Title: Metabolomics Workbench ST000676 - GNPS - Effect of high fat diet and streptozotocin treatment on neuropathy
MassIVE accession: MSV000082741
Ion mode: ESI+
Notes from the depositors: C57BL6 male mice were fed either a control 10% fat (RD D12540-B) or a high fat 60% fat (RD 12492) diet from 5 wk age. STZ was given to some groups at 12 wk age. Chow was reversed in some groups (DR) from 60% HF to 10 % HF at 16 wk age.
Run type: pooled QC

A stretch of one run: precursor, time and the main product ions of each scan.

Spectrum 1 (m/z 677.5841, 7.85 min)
++++ above 70% of base peak: 677.5801. ++ 10-30%: 579.5317 / 59.0626. + below 10%: 617.1855 / 617.1616 / 369.3570 / 600.5190 / 660.5256 / 675.4467 / 621.3976.

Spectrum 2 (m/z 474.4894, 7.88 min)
++++ above 70% of base peak: 474.4943. +++ 30-70%: 107.0713. ++ 10-30%: 457.4679 / 275.2707 / 301.1368. + below 10%: 165.0918 / 439.3603 / 289.2744 / 89.0631.

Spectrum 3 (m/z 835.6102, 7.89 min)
++++ above 70% of base peak: 776.5937. +++ 30-70%: 652.6006.

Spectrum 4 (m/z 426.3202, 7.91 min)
++++ above 70% of base peak: 426.3169. ++ 10-30%: 417.3214. + below 10%: 162.9414 / 354.8682 / 417.3043 / 262.2533 / 222.0230 / 406.3383 / 372.8929 / 88.1155.

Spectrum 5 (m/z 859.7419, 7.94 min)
++++ above 70% of base peak: 801.6866. ++ 10-30%: 859.7379 / 184.0731.

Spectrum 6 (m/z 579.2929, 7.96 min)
++++ above 70% of base peak: 301.1411. ++ 10-30%: 579.2939.

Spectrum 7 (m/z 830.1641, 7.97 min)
++++ above 70% of base peak: 824.6685 / 184.0730 / 823.6696 / 830.1683. +++ 30-70%: 776.5952 / 764.6021. ++ 10-30%: 765.5907 / 777.5989 / 185.0762 / 641.5991.

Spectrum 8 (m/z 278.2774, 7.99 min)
++++ above 70% of base peak: 149.0229. ++ 10-30%: 205.0847. + below 10%: 121.0280.

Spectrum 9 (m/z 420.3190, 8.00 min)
++++ above 70% of base peak: 420.3174. ++ 10-30%: 411.3152 / 162.9475 / 313.0075 / 367.3388 / 222.0166. + below 10%: 325.0342 / 309.0464 / 403.2672 / 343.0630.

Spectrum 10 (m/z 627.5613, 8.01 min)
++++ above 70% of base peak: 627.5580. ++ 10-30%: 59.0626 / 494.4285 / 354.2779. + below 10%: 609.6032 / 327.2518 / 609.6412 / 466.4059 / 438.3643 / 349.1139.

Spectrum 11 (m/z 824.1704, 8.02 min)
++++ above 70% of base peak: 765.5961. +++ 30-70%: 764.5941 / 641.6044 / 640.6001. + below 10%: 824.1664.

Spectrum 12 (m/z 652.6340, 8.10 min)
++++ above 70% of base peak: 652.6310. +++ 30-70%: 355.2848. ++ 10-30%: 379.2828 / 575.5009 / 435.3492 / 617.5470 / 407.3173 / 59.0620. + below 10%: 547.4722 / 519.4333.

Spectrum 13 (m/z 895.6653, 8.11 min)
++++ above 70% of base peak: 617.5147. +++ 30-70%: 895.6727. ++ 10-30%: 301.1419.

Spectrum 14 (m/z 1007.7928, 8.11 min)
++++ above 70% of base peak: 617.5106 / 1007.7896. +++ 30-70%: 413.2673.

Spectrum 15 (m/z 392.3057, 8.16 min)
++++ above 70% of base peak: 149.0226. +++ 30-70%: 150.0260. ++ 10-30%: 167.0336. + below 10%: 280.1629 / 168.0375 / 279.1579.

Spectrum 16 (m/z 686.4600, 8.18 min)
++++ above 70% of base peak: 391.2847. +++ 30-70%: 279.1581. ++ 10-30%: 149.0236 / 205.0848. + below 10%: 261.1466 / 430.0963 / 537.3444 / 167.0344 / 431.0888 / 113.1331.

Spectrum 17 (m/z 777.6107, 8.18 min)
++++ above 70% of base peak: 184.0721. +++ 30-70%: 59.0654.

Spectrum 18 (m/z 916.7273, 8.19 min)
++++ above 70% of base peak: 603.5372 / 815.7025. +++ 30-70%: 638.5755. ++ 10-30%: 837.6971 / 837.6655 / 279.1617 / 857.5877 / 184.0715 / 858.6772 / 858.7173.

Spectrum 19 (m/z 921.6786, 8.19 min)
++++ above 70% of base peak: 643.5240. ++ 10-30%: 839.6816. + below 10%: 301.1397 / 780.6217 / 642.5831 / 859.6634 / 839.7303.

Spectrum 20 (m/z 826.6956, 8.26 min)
++++ above 70% of base peak: 815.7014. +++ 30-70%: 778.6019. ++ 10-30%: 184.0732 / 654.6157. + below 10%: 816.6974 / 816.7302.

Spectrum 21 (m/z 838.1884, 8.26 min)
++++ above 70% of base peak: 779.6120. +++ 30-70%: 778.6084 / 655.6180 / 654.6139. ++ 10-30%: 838.1838.

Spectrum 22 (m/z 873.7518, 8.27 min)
++++ above 70% of base peak: 815.7021. ++ 10-30%: 873.7512 / 184.0730.

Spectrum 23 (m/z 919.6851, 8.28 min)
++++ above 70% of base peak: 919.6841. +++ 30-70%: 837.6840. ++ 10-30%: 778.6064. + below 10%: 654.6129.

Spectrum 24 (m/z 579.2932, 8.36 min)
++++ above 70% of base peak: 301.1416. ++ 10-30%: 579.2931.

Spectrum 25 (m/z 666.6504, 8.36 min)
++++ above 70% of base peak: 666.6481. +++ 30-70%: 631.5699. ++ 10-30%: 648.6325. + below 10%: 369.3380 / 59.0628 / 337.2754 / 649.5645 / 630.6174 / 448.3831 / 318.2999.

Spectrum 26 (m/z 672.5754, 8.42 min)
++++ above 70% of base peak: 672.5672. + below 10%: 394.2952 / 655.5620 / 369.3623 / 371.3539 / 370.3504 / 670.4309 / 655.4952 / 59.0603.

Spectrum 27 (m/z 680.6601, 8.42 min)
++++ above 70% of base peak: 663.4508. ++ 10-30%: 607.3915 / 551.3276 / 495.2679. + below 10%: 662.6412 / 439.2061.

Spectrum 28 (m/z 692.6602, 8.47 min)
++++ above 70% of base peak: 414.2686. +++ 30-70%: 413.2627 / 692.6627. ++ 10-30%: 301.1403 / 302.1432. + below 10%: 59.0633 / 675.5509.

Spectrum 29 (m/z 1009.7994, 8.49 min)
++++ above 70% of base peak: 1009.7921. +++ 30-70%: 413.2656 / 619.5291. + below 10%: 949.6581.

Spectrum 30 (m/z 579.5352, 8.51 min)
++++ above 70% of base peak: 301.1417. +++ 30-70%: 579.5358.

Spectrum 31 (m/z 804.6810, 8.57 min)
++++ above 70% of base peak: 804.6824. ++ 10-30%: 414.2703 / 413.2660. + below 10%: 184.0729 / 369.3547 / 703.5609 / 787.6430 / 744.5213 / 744.4919 / 745.4732.

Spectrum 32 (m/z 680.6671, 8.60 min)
++++ above 70% of base peak: 663.4498. +++ 30-70%: 680.6589 / 575.4971 / 407.3124 / 383.3136 / 607.3890. ++ 10-30%: 551.3292 / 495.2643 / 369.3474. + below 10%: 381.2981.

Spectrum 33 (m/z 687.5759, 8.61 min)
++++ above 70% of base peak: 687.5690. ++ 10-30%: 369.3501 / 392.2867 / 391.2849. + below 10%: 319.2336 / 279.1583 / 149.0224 / 669.5623 / 280.1606 / 150.0266.

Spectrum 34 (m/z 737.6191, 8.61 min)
++++ above 70% of base peak: 737.6193. ++ 10-30%: 579.5359. + below 10%: 702.5748 / 59.0625 / 88.1100 / 650.6304 / 369.3634 / 632.6182 / 720.5882 / 431.2634.

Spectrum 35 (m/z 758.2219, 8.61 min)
++++ above 70% of base peak: 758.2217. ++ 10-30%: 281.0508 / 503.1075. + below 10%: 429.0867 / 341.0168 / 355.0706 / 415.0360 / 184.0719 / 221.0826 / 147.0645.

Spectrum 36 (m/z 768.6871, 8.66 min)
++++ above 70% of base peak: 768.6804. ++ 10-30%: 88.1119 / 389.3077. + below 10%: 282.2785 / 627.5408 / 579.5365 / 184.0736 / 686.5886 / 627.5554 / 310.3106.

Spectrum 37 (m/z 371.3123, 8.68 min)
++++ above 70% of base peak: 268.9763. +++ 30-70%: 371.3149 / 166.9540. ++ 10-30%: 59.0617 / 88.1132 / 129.0502 / 355.2274 / 164.9576 / 354.3439 / 129.0621.

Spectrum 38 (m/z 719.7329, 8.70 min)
++++ above 70% of base peak: 88.1136. +++ 30-70%: 618.6210 / 632.6438 / 702.5706 / 370.3633 / 369.3595 / 607.4590 / 701.6620 / 340.2835 / 370.3462.

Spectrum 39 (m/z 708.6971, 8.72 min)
++++ above 70% of base peak: 708.6927. ++ 10-30%: 593.5117. + below 10%: 88.1135 / 59.0613 / 593.5359 / 386.3509 / 673.5673 / 412.3474 / 434.3394 / 385.3466.

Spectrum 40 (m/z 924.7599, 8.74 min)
++++ above 70% of base peak: 646.6129. ++ 10-30%: 907.7053 / 889.6877. + below 10%: 866.6967 / 597.4906 / 864.5789 / 889.7333 / 866.7231 / 627.4634 / 795.6036.

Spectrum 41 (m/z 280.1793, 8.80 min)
++++ above 70% of base peak: 149.0232 / 150.0265. ++ 10-30%: 206.0892. + below 10%: 205.0854 / 121.0280 / 122.0318.

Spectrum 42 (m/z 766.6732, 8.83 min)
++++ above 70% of base peak: 766.6718. ++ 10-30%: 88.1123. + below 10%: 308.2948 / 361.2754 / 581.5452 / 749.5276 / 184.0732 / 684.6348.

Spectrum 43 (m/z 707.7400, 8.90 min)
++++ above 70% of base peak: 707.7351. ++ 10-30%: 429.2416 / 88.1123 / 620.6321. + below 10%: 639.6401 / 317.1091 / 602.6238 / 468.4208 / 672.6036 / 369.3540.

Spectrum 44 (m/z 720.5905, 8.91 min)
++++ above 70% of base peak: 720.5877 / 369.3517. ++ 10-30%: 703.5679 / 579.5352 / 335.2213. + below 10%: 317.2121 / 685.5600.

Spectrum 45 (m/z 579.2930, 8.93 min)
++++ above 70% of base peak: 301.1410. ++ 10-30%: 579.2895.

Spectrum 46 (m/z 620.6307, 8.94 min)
++++ above 70% of base peak: 620.6343. ++ 10-30%: 602.6194 / 266.2872. + below 10%: 525.2176 / 603.6180 / 603.5434 / 354.3813 / 266.2742 / 564.3740 / 284.2885.

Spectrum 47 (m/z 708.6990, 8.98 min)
++++ above 70% of base peak: 708.6937. ++ 10-30%: 59.0628 / 411.3466 / 435.3463 / 575.5023. + below 10%: 632.6361 / 409.3296 / 603.5354 / 463.3773 / 547.4738.

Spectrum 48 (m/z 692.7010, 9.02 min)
++++ above 70% of base peak: 414.2686. +++ 30-70%: 413.2657 / 692.7056. ++ 10-30%: 301.1403 / 302.1442. + below 10%: 657.5754 / 59.0615.

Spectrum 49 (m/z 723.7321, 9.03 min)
++++ above 70% of base peak: 723.7373. ++ 10-30%: 632.6298 / 663.4482 / 370.3548 / 650.6566 / 706.4833 / 369.3530. + below 10%: 74.0987 / 264.2696 / 608.5610.

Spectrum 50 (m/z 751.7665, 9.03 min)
++++ above 70% of base peak: 751.7625. +++ 30-70%: 710.3846. ++ 10-30%: 102.1284 / 88.1134. + below 10%: 711.3663 / 711.3976 / 650.6483 / 632.6412 / 634.6631 / 634.6240.

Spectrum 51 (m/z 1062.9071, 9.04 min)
++++ above 70% of base peak: 672.6278. ++ 10-30%: 1045.8431 / 413.2678. + below 10%: 784.6202 / 308.2949 / 777.5516 / 640.5717 / 777.5961 / 1046.6785 / 310.3211.

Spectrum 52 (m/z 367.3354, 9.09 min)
++++ above 70% of base peak: 88.1129. +++ 30-70%: 89.1162. ++ 10-30%: 367.3384. + below 10%: 322.3105.

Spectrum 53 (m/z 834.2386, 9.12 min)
++++ above 70% of base peak: 834.2402. ++ 10-30%: 561.4505 / 589.4928 / 523.4710 / 817.6610 / 817.7175 / 357.0733. + below 10%: 817.6933 / 535.4277 / 575.4963.

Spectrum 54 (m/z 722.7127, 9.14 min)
++++ above 70% of base peak: 722.7045. ++ 10-30%: 425.3605 / 59.0622. + below 10%: 575.5023 / 369.3498 / 561.4893 / 463.3775 / 449.3574 / 423.3514 / 704.6819.

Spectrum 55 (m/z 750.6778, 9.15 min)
++++ above 70% of base peak: 88.1118. ++ 10-30%: 709.3790 / 369.3567 / 715.5871. + below 10%: 748.1640 / 709.4062 / 709.3569 / 469.3506 / 732.4979.

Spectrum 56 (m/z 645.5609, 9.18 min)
++++ above 70% of base peak: 369.3510 / 645.5561. ++ 10-30%: 367.3349. + below 10%: 277.2162 / 161.1321 / 147.1178.

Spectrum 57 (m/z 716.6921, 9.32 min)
++++ above 70% of base peak: 716.6914. ++ 10-30%: 59.0627. + below 10%: 711.5889.

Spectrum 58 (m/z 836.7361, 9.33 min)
++++ above 70% of base peak: 836.7284. ++ 10-30%: 563.4641 / 537.4468 / 549.4901 / 819.7109 / 591.4972. + below 10%: 523.4736 / 565.4777 / 577.5106 / 619.5248.

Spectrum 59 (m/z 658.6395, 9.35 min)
++++ above 70% of base peak: 640.6294. ++ 10-30%: 658.6459 / 360.3534.

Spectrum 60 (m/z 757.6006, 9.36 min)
++++ above 70% of base peak: 757.6071. ++ 10-30%: 697.5867. + below 10%: 337.2426 / 338.2426 / 100.1128 / 696.5809 / 367.2515 / 397.2800 / 398.3079 / 417.3144.
